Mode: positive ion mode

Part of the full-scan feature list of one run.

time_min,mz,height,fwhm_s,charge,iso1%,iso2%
16.35,397.288,2.5e1,7,-,-,-
16.35,649.647,2.5e1,11,-,-,-
16.35,621.628,2.5e1,7,-,-,-
16.35,163.994,1.2e1,8,-,-,-
16.36,604.582,4.9e1,11,-,-,-
16.36,548.524,3.5e1,3,-,-,-
16.36,574.535,2.7e1,11,-,-,-
16.36,621.428,2.4e1,7,-,-,-
16.36,563.529,2.1e1,8,-,-,-
16.36,140.962,1.2e1,4,-,-,-
16.36,343.901,1.0e1,5,-,-,-
16.37,273.165,3.6e1,6,-,-,-
16.37,638.659,2.9e1,4,-,-,-
16.37,496.483,2.2e1,5,-,-,-
16.37,521.485,1.3e1,9,-,-,-
16.37,365.118,1.1e1,4,-,-,-
16.38,596.617,5.0e1,6,-,-,-
16.38,616.577,4.2e1,15,-,-,-
16.38,579.563,3.2e1,14,-,-,-
16.38,642.595,2.5e1,9,-,-,-
16.38,433.228,1.8e1,4,-,-,-
16.39,553.557,2.8e1,8,-,-,-
16.39,471.336,2.1e1,9,-,-,-
16.39,647.620,1.9e1,7,-,-,-
16.39,112.087,1.8e1,6,-,-,-
16.39,561.509,1.7e1,6,-,-,-
16.39,282.224,1.2e1,6,-,-,-
16.39,241.886,1.2e1,7,-,-,-
16.39,633.427,1.1e1,5,-,-,-
16.40,522.496,2.5e1,5,-,-,-
16.40,658.637,2.5e1,17,-,-,-
16.40,651.657,2.4e1,8,-,-,-
16.40,102.130,2.4e1,9,-,-,-
16.40,103.957,2.3e1,12,-,-,-
16.40,645.606,2.1e1,6,-,-,-
16.40,140.994,1.9e1,4,-,-,-
16.40,485.341,1.7e1,6,-,-,-
16.40,544.487,1.6e1,5,-,-,-
16.40,625.639,1.4e1,5,-,-,-
16.40,657.631,1.0e1,3,-,-,-
16.40,554.443,1.0e1,4,-,-,-
16.41,648.642,4.0e1,7,-,-,-
16.41,881.621,1.7e1,4,1,41,-
16.41,659.627,1.5e1,5,-,-,-
16.41,601.547,1.2e1,8,-,-,-
16.41,470.476,1.1e1,10,-,-,-
16.41,524.520,3.9e1,10,-,-,-
16.41,567.568,3.3e1,6,-,-,-
16.41,556.580,2.2e1,15,-,-,-
16.41,182.190,2.1e1,9,-,-,-
16.41,687.665,1.3e1,5,-,-,-
16.42,650.663,4.2e1,18,-,-,-
16.42,534.499,2.6e1,7,-,-,-
16.42,549.508,2.5e1,12,-,-,-
16.42,692.690,2.2e1,3,-,-,-
16.42,591.559,2.1e1,6,-,-,-
16.42,482.471,1.3e1,6,-,-,-
16.42,514.543,1.2e1,4,-,-,-
16.43,522.503,2.5e1,17,-,-,-
16.43,520.481,2.4e1,4,-,-,-
16.43,686.653,2.3e1,10,-,-,-
16.43,555.570,2.0e1,3,-,-,-
16.43,684.645,1.9e1,4,1,53,-
16.43,523.499,1.6e1,5,-,-,-
16.44,550.535,4.2e1,4,1,57,-
16.44,413.278,3.8e1,4,-,-,-
16.44,526.532,3.4e1,15,-,-,-
16.44,591.567,2.3e1,8,-,-,-
16.44,589.560,1.7e1,7,-,-,-
16.44,259.155,1.4e1,5,-,-,-
16.44,145.954,1.1e1,6,-,-,-
16.44,163.995,1.1e1,4,-,-,-
16.45,662.665,3.6e1,8,-,-,-
16.45,562.540,3.5e1,3,-,-,-
16.45,139.988,2.9e1,3,-,-,-
16.45,129.985,2.7e1,4,-,-,-
16.45,652.657,2.6e1,6,-,-,-
16.45,653.678,1.5e1,9,-,-,-
16.46,618.596,4.7e1,6,-,-,-
16.46,607.613,3.0e1,4,-,-,-
16.46,532.481,1.8e1,6,-,-,-
16.46,186.983,1.5e1,9,-,-,-
16.46,689.687,1.4e1,7,-,-,-
16.46,492.451,1.1e1,5,-,-,-
16.46,105.955,1.0e1,2,-,-,-
16.46,273.167,3.3e1,4,-,-,-
16.46,548.517,3.2e1,6,-,-,-
16.46,676.670,2.5e1,3,-,-,-
16.46,664.670,2.5e1,4,-,-,-
16.46,520.489,2.3e1,5,-,-,-
16.46,112.089,1.9e1,5,-,-,-
16.46,539.554,1.5e1,5,-,-,-
16.46,507.478,1.1e1,7,-,-,-
16.46,112.518,1.0e1,3,-,-,-
16.47,566.570,5.0e1,6,-,-,-
16.47,562.531,3.2e1,3,-,-,-
16.47,215.126,2.9e1,10,-,-,-
16.47,443.331,2.4e1,8,-,-,-
16.47,170.096,1.7e1,7,-,-,-
16.47,355.288,1.5e1,6,-,-,-
16.47,124.089,1.2e1,8,-,-,-
16.48,560.512,2.6e1,10,-,-,-
16.48,605.582,2.4e1,3,-,-,-
16.48,665.679,2.3e1,4,-,-,-
16.48,430.902,2.1e1,3,-,-,-
16.48,702.700,2.1e1,6,-,-,-
16.49,606.591,5.2e1,4,-,-,-
16.49,644.609,3.0e1,5,-,-,-
16.49,677.676,1.8e1,5,-,-,-
16.49,637.651,1.8e1,5,-,-,-
16.50,674.664,2.6e1,4,-,-,-
16.50,139.992,2.4e1,5,-,-,-
16.50,678.692,2.1e1,6,-,-,-
16.51,663.660,1.9e1,7,-,-,-
16.51,469.921,1.7e1,5,-,-,-
16.51,482.483,1.4e1,6,-,-,-
16.51,530.382,1.0e1,2,-,-,-
16.51,454.431,9.8e0,4,-,-,-
16.52,632.614,4.6e1,14,-,-,-
16.52,647.629,2.3e1,5,-,-,-
16.52,611.655,1.8e1,6,-,-,-
16.52,419.317,1.7e1,4,-,-,-
16.52,112.084,1.3e1,4,-,-,-
16.52,229.142,3.6e1,26,-,-,-
16.52,536.519,3.4e1,20,-,-,-
16.52,607.603,3.0e1,5,-,-,-
16.52,623.641,2.5e1,11,-,-,-
16.52,575.523,1.8e1,4,-,-,-
16.52,821.527,1.5e1,5,-,-,-
16.52,523.511,1.4e1,11,-,-,-
16.52,744.737,1.4e1,3,-,-,-
16.52,715.179,1.1e1,4,-,-,-
16.53,590.569,3.8e1,10,-,-,-
16.53,610.627,3.8e1,4,-,-,-
16.53,624.646,3.5e1,20,1,55,-
16.53,630.593,2.6e1,4,-,-,-
16.53,617.571,2.1e1,5,-,-,-
16.53,586.533,2.0e1,6,-,-,-
16.53,525.512,1.6e1,5,-,-,-
16.53,113.965,1.6e1,3,-,-,-
16.53,500.518,1.5e1,4,-,-,-
16.53,570.605,1.3e1,5,-,-,-
16.53,561.530,1.2e1,4,-,-,-
16.53,613.564,1.0e1,5,-,-,-
16.54,581.582,2.5e1,3,-,-,-
16.54,617.597,2.1e1,4,-,-,-
16.54,603.580,1.9e1,4,-,-,-
16.54,558.506,1.2e1,3,-,-,-
16.54,105.954,1.0e1,6,-,-,-
16.55,604.579,4.4e1,4,-,-,-
16.55,129.990,3.8e1,12,-,-,-
16.55,524.528,3.6e1,8,-,-,-
16.55,616.578,3.5e1,20,-,-,-
16.55,182.195,2.5e1,5,-,-,-
16.55,508.487,2.4e1,4,-,-,-
16.55,649.643,2.2e1,5,-,-,-
16.55,663.675,2.2e1,9,-,-,-
16.55,401.936,1.7e1,3,-,-,-
16.55,528.549,1.6e1,4,-,-,-
16.55,391.286,1.3e1,6,-,-,-
16.56,215.128,3.1e1,8,-,-,-
16.56,539.540,1.9e1,5,-,-,-
16.56,102.091,1.5e1,7,-,-,-
16.56,573.517,1.3e1,4,-,-,-
16.57,562.535,3.2e1,8,-,-,-
16.57,621.439,2.6e1,11,-,-,-
16.57,324.327,2.3e1,3,-,-,-
16.57,583.601,2.0e1,5,-,-,-
16.57,496.479,1.8e1,5,-,-,-
16.57,518.469,1.5e1,9,-,-,-
16.57,611.181,1.3e1,4,-,-,-
16.57,136.022,1.2e1,6,-,-,-
16.57,102.074,1.1e1,6,-,-,-
16.57,566.560,5.1e1,6,1,50,-
16.57,636.657,3.5e1,3,-,-,-
16.57,584.605,2.5e1,8,-,-,-
16.57,674.658,2.3e1,5,-,-,-
16.57,672.645,2.3e1,3,-,-,-
16.57,532.492,1.6e1,3,-,-,-
16.57,640.590,1.5e1,5,-,-,-
16.57,406.332,1.3e1,5,-,-,-
16.57,698.663,1.2e1,4,-,-,-
16.58,623.625,2.5e1,3,-,-,-
16.58,559.393,1.5e1,3,-,-,-
16.58,468.456,1.4e1,5,-,-,-
16.59,596.616,3.7e1,7,-,-,-
16.59,630.605,3.0e1,8,-,-,-
16.59,605.595,2.6e1,4,-,-,-
16.59,591.566,2.5e1,5,-,-,-
16.59,537.517,2.2e1,10,-,-,-
16.59,551.532,1.6e1,12,-,-,-
16.59,197.976,1.6e1,7,-,-,-
16.59,257.133,1.5e1,8,-,-,-
16.59,185.117,1.3e1,15,-,-,-
16.60,441.311,3.4e1,4,-,-,-
16.60,146.981,3.4e1,14,-,-,-
16.60,635.623,2.5e1,5,-,-,-
16.60,338.346,2.5e1,8,-,-,-
16.60,485.333,1.8e1,3,-,-,-
16.60,666.700,1.7e1,4,-,-,-
16.60,617.455,1.4e1,7,-,-,-
16.61,621.629,2.7e1,6,-,-,-
16.61,217.109,1.9e1,9,-,-,-
16.61,140.995,1.6e1,7,-,-,-
16.61,575.534,1.4e1,4,-,-,-
16.62,609.611,3.4e1,6,-,-,-
16.62,676.680,3.2e1,6,-,-,-
16.62,704.726,1.6e1,6,-,-,-
16.62,492.453,1.4e1,4,-,-,-
16.62,182.191,3.3e1,8,-,-,-
16.62,676.671,2.9e1,4,-,-,-
16.62,430.919,2.9e1,7,-,-,-
16.62,609.621,2.7e1,4,-,-,-
16.62,304.974,2.4e1,17,-,-,-
16.62,565.556,2.2e1,12,-,-,-
16.62,546.496,2.0e1,8,-,-,-
16.62,577.558,2.0e1,7,-,-,-
16.62,184.986,1.8e1,6,-,-,-
16.62,587.556,1.5e1,4,-,-,-
16.62,692.710,1.4e1,5,-,-,-
16.62,598.522,1.3e1,5,-,-,-
16.62,617.577,1.3e1,3,-,-,-
16.63,552.551,4.4e1,20,-,-,-
16.63,236.984,1.0e1,5,-,-,-
16.64,566.570,4.9e1,8,-,-,-
16.64,399.303,3.0e1,5,-,-,-
16.64,147.937,1.4e1,9,-,-,-
16.64,535.510,1.4e1,3,-,-,-
16.64,301.150,1.3e1,3,-,-,-
16.64,689.697,1.1e1,5,-,-,-
16.65,580.578,5.0e1,8,1,54,-
16.65,524.516,3.3e1,8,-,-,-
16.65,621.616,3.1e1,16,-,-,-
16.65,658.622,2.7e1,6,-,-,-
16.65,614.558,2.6e1,4,-,-,-
16.65,690.687,2.5e1,8,-,-,-
16.66,576.556,3.7e1,5,-,-,-
16.66,639.211,3.0e1,4,1,57,-
16.66,560.524,2.8e1,5,-,-,-
16.67,638.212,3.4e1,7,-,-,-
16.67,617.139,2.3e1,3,-,-,-
16.67,549.517,1.8e1,9,-,-,-
16.67,112.089,1.7e1,18,-,-,-
16.67,105.956,1.1e1,3,-,-,-
16.67,110.021,1.0e1,2,-,-,-
16.67,498.915,1.0e1,5,-,-,-
16.68,660.645,3.0e1,6,-,-,-
16.68,498.506,2.1e1,6,-,-,-
16.68,674.671,2.1e1,2,-,-,-
16.68,362.928,1.7e1,7,-,-,-
16.68,112.085,1.0e1,6,-,-,-
16.68,441.314,4.1e1,3,-,-,-
16.68,647.644,2.0e1,4,-,-,-
16.68,548.513,1.9e1,3,-,-,-
16.68,532.479,1.5e1,4,-,-,-
16.68,698.666,1.5e1,6,-,-,-
16.69,615.152,5.2e1,7,-,-,-
16.69,512.517,2.4e1,7,-,-,-
16.69,614.570,2.1e1,3,-,-,-
16.69,496.490,1.4e1,6,-,-,-
16.69,622.443,1.2e1,3,-,-,-
16.70,167.034,3.4e1,5,-,-,-
16.70,182.193,3.1e1,10,-,-,-
16.70,436.352,2.8e1,5,-,-,-
16.70,642.598,1.9e1,6,-,-,-
16.70,614.179,1.9e1,6,-,-,-
16.70,633.598,1.7e1,5,-,-,-
16.71,430.913,2.9e1,7,-,-,-
16.71,526.536,2.9e1,5,-,-,-
16.71,548.524,2.7e1,6,-,-,-
16.71,103.959,1.9e1,8,-,-,-
16.71,566.886,1.6e1,4,-,-,-
16.71,182.984,1.5e1,6,-,-,-
16.71,605.906,1.3e1,5,-,-,-
16.72,664.667,3.0e1,12,-,-,-
16.72,567.560,2.9e1,7,-,-,-
16.72,660.633,2.8e1,4,-,-,-
16.72,690.692,2.1e1,5,-,-,-
16.72,651.657,2.0e1,7,-,-,-
16.72,338.343,2.0e1,7,-,-,-
16.72,520.279,1.7e1,6,-,-,-
16.72,558.494,1.2e1,6,-,-,-
16.72,124.084,1.2e1,4,-,-,-
16.72,527.529,1.1e1,5,-,-,-
16.73,554.569,3.5e1,6,-,-,-
16.73,662.649,3.2e1,4,-,-,-
16.73,531.400,2.2e1,5,-,-,-
16.73,560.516,2.0e1,5,-,-,-
16.73,608.608,5.1e1,7,-,-,-
16.73,674.663,3.2e1,8,-,-,-
16.73,621.623,2.0e1,3,-,-,-
16.73,639.672,1.3e1,4,-,-,-
16.73,556.478,1.0e1,7,-,-,-
16.74,570.575,2.5e1,4,-,-,-
16.74,186.149,2.4e1,4,-,-,-
16.74,383.274,1.6e1,4,-,-,-
16.74,498.510,1.4e1,3,-,-,-
16.74,331.209,1.2e1,10,-,-,-
16.74,629.593,1.2e1,4,-,-,-
16.75,632.608,3.8e1,4,-,-,-
16.75,621.427,3.0e1,4,-,-,-
16.75,574.529,2.7e1,9,-,-,-
16.75,355.285,2.1e1,10,-,-,-
16.75,563.539,2.1e1,6,-,-,-
16.75,485.349,1.9e1,7,-,-,-
16.75,619.428,1.7e1,6,-,-,-
16.75,553.560,1.6e1,4,-,-,-
16.76,646.628,4.0e1,21,-,-,-
16.76,588.551,3.3e1,14,-,-,-
16.76,661.634,2.2e1,3,-,-,-
16.76,136.024,1.3e1,5,-,-,-
16.77,630.593,3.9e1,10,-,-,-
16.77,577.562,2.3e1,3,-,-,-
16.77,532.475,2.0e1,4,-,-,-
16.77,551.534,1.9e1,5,-,-,-
16.77,583.606,1.9e1,4,-,-,-
16.77,600.558,1.8e1,4,-,-,-
16.77,549.517,1.6e1,4,-,-,-
16.77,518.470,1.2e1,5,-,-,-
16.78,609.625,2.8e1,6,-,-,-
16.78,415.283,2.5e1,5,-,-,-
16.78,482.463,1.9e1,5,-,-,-
16.78,684.655,1.4e1,7,-,-,-
16.78,436.350,1.3e1,4,-,-,-
16.78,257.145,1.3e1,4,-,-,-
16.78,197.980,1.2e1,6,-,-,-
16.79,564.544,3.6e1,3,-,-,-
16.79,304.976,2.9e1,3,-,-,-
16.79,399.306,2.8e1,4,-,-,-
16.79,628.593,2.5e1,6,-,-,-
16.79,614.560,2.3e1,5,-,-,-
16.79,688.684,2.3e1,3,-,-,-
16.79,665.680,1.9e1,4,-,-,-
16.79,567.368,1.7e1,4,-,-,-
16.79,575.418,1.7e1,6,-,-,-
16.79,539.533,1.6e1,4,-,-,-
16.79,103.959,1.5e1,7,-,-,-
16.79,215.127,3.1e1,8,-,-,-
16.79,581.582,2.2e1,6,-,-,-
16.79,704.694,1.9e1,10,-,-,-
16.79,537.516,1.5e1,8,-,-,-
16.79,506.469,1.5e1,5,-,-,-
16.79,521.475,1.4e1,10,-,-,-
16.79,385.298,1.2e1,4,-,-,-
16.80,590.563,4.4e1,14,-,-,-
16.80,534.507,2.9e1,29,-,-,-
16.80,658.639,2.8e1,8,-,-,-
16.80,635.630,2.7e1,8,-,-,-
16.80,392.296,2.4e1,5,-,-,-
16.80,649.644,1.9e1,6,-,-,-
16.80,700.675,1.9e1,11,-,-,-
16.80,546.496,1.9e1,6,-,-,-
16.80,498.500,1.8e1,6,-,-,-
16.81,565.550,2.8e1,13,-,-,-
16.81,184.986,1.8e1,6,-,-,-
16.81,401.941,1.7e1,6,-,-,-
16.81,405.306,1.0e1,5,-,-,-
16.82,273.167,4.7e1,19,1,15,-
16.82,638.655,3.2e1,8,-,-,-
16.82,217.107,1.9e1,5,-,-,-
16.82,466.420,1.6e1,5,-,-,-
16.82,326.877,1.4e1,6,-,-,-
16.83,634.629,4.8e1,7,-,-,-
16.83,607.603,2.9e1,7,-,-,-
16.83,644.625,2.8e1,4,-,-,-
16.83,567.574,2.7e1,6,-,-,-
16.83,124.089,1.4e1,4,-,-,-
16.83,601.550,1.3e1,4,-,-,-
16.83,507.477,1.3e1,3,-,-,-
16.84,229.141,3.8e1,10,-,-,-
16.84,146.981,3.0e1,12,-,-,-
16.84,182.983,2.0e1,3,-,-,-
16.84,553.554,2.0e1,14,-,-,-
16.84,362.923,1.6e1,3,-,-,-
16.84,566.876,1.3e1,4,-,-,-
16.84,667.695,1.2e1,5,-,-,-
16.84,559.366,1.2e1,3,-,-,-
16.84,392.286,1.6e1,4,-,-,-
16.85,536.514,3.5e1,6,-,-,-
16.85,676.661,2.6e1,4,-,-,-
16.85,690.691,2.5e1,4,-,-,-
16.85,672.645,2.2e1,12,-,-,-
16.85,589.559,1.3e1,5,-,-,-
16.85,544.509,1.3e1,4,-,-,-
16.85,714.711,1.3e1,5,-,-,-
16.85,112.018,1.0e1,5,-,-,-
16.86,550.534,3.8e1,12,-,-,-
16.86,522.505,2.7e1,11,-,-,-
16.86,651.670,2.0e1,3,-,-,-
16.86,611.631,1.9e1,4,-,-,-
16.86,555.574,1.9e1,7,-,-,-
16.86,639.670,1.2e1,3,-,-,-
16.87,215.131,3.2e1,4,-,-,-
16.87,496.475,2.5e1,6,-,-,-
16.87,614.572,2.1e1,4,-,-,-
16.87,506.462,1.6e1,4,-,-,-
16.87,679.686,1.4e1,4,-,-,-
16.88,609.609,2.9e1,5,-,-,-
16.88,628.588,2.9e1,5,-,-,-
16.88,670.632,2.6e1,10,-,-,-
